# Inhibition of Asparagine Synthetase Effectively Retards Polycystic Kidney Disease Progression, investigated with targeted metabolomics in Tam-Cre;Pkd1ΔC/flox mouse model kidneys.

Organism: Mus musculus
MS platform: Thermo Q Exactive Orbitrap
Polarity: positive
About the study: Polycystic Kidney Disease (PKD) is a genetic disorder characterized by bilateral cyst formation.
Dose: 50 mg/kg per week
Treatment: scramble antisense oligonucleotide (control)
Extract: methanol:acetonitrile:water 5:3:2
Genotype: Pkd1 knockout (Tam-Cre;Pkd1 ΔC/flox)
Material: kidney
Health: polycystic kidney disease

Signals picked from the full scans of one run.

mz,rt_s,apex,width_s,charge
96.068,157,2.5e5,11,-
135.079,157,1.8e5,1,-
680.348,157,1.8e5,1,1
175.098,157,1.7e5,2,-
138.066,157,1.6e5,2,-
120.056,157,1.4e5,2,-
134.071,157,8.1e4,2,-
147.067,157,7.7e4,6,-
204.124,157,6.4e4,8,-
772.615,157,5.8e4,4,-
87.092,157,1.3e6,1,-
517.371,157,8.7e5,2,1
202.135,157,6.3e5,2,1
454.389,157,4.1e5,6,1
99.092,157,3.3e5,2,-
138.103,157,2.8e5,2,-
113.107,157,2.6e5,2,-
72.081,157,1.9e5,1,-
218.130,157,1.5e5,1,-
201.127,157,1.0e5,1,-
540.447,157,9.5e4,2,-
206.140,157,8.4e4,2,-
118.050,157,6.5e4,5,-
203.143,157,6.2e4,1,-
496.421,157,1.6e5,2,-
533.345,157,1.1e5,2,1
564.429,157,7.7e4,7,1
786.542,157,7.7e4,2,-
728.588,157,6.7e4,4,-
770.510,157,6.3e4,26,-
473.345,158,1.4e6,2,1
489.319,158,9.8e4,2,-
383.167,158,6.0e4,1,-
86.080,158,3.2e5,2,-
129.066,158,2.6e5,2,-
107.061,158,2.0e5,16,-
108.068,158,1.7e5,2,-
407.337,158,1.1e5,2,-
407.279,158,8.5e4,2,-
398.233,158,7.0e4,1,-
305.303,158,1.1e5,9,-
451.363,158,9.2e4,2,-
380.337,158,1.6e6,2,1
385.292,158,1.2e6,2,1
363.310,158,4.1e5,2,1
361.366,158,2.7e5,6,-
478.293,158,2.2e5,4,1
408.368,158,2.2e5,3,1
452.395,158,1.7e5,2,1
569.385,158,1.3e5,6,1
195.123,158,1.0e5,3,-
111.522,158,8.6e4,2,-
88.509,158,6.0e4,12,-
99.014,158,5.9e4,2,-
430.389,159,7.5e4,6,-
301.275,159,6.2e4,5,-
427.245,160,2.0e5,2,-
422.290,160,8.2e4,1,-
360.362,160,9.4e5,6,-
300.272,160,2.8e5,5,-
431.249,160,8.4e4,30,-
270.316,160,5.9e4,8,-
387.268,161,8.7e4,2,-
99.014,161,6.4e4,3,-
381.340,161,2.2e5,2,-
111.522,162,6.9e4,3,-
341.266,162,1.2e6,2,1
336.311,162,9.0e5,2,1
319.284,162,5.0e5,2,1
364.342,162,1.6e5,2,1
362.326,162,1.0e5,1,-
139.098,162,7.5e4,4,-
354.246,163,3.2e5,2,1
128.118,163,8.7e5,5,-
154.990,163,4.7e5,19,-
151.098,163,2.8e5,4,-
70.065,163,2.2e5,4,-
702.536,163,1.3e5,3,1
297.240,163,1.1e5,2,-
87.092,163,1.1e6,3,-
97.076,163,9.6e5,2,-
126.103,163,7.5e5,5,-
123.079,163,7.4e5,4,-
111.092,163,7.1e5,6,1
774.543,163,5.0e5,22,-
95.061,163,4.8e5,6,-
112.087,163,4.5e5,3,-
136.087,163,3.4e5,4,-
658.510,163,3.1e5,3,1
138.103,163,2.4e5,2,-
115.087,163,1.3e5,3,-
152.118,163,1.2e5,2,-
125.107,163,1.2e5,2,-
141.085,163,1.0e5,2,-
114.103,163,9.3e4,1,-
127.087,163,8.5e4,4,-
818.567,163,8.5e4,20,-
640.536,163,8.0e4,3,1
165.077,163,8.0e4,3,-
794.062,163,7.1e4,4,-
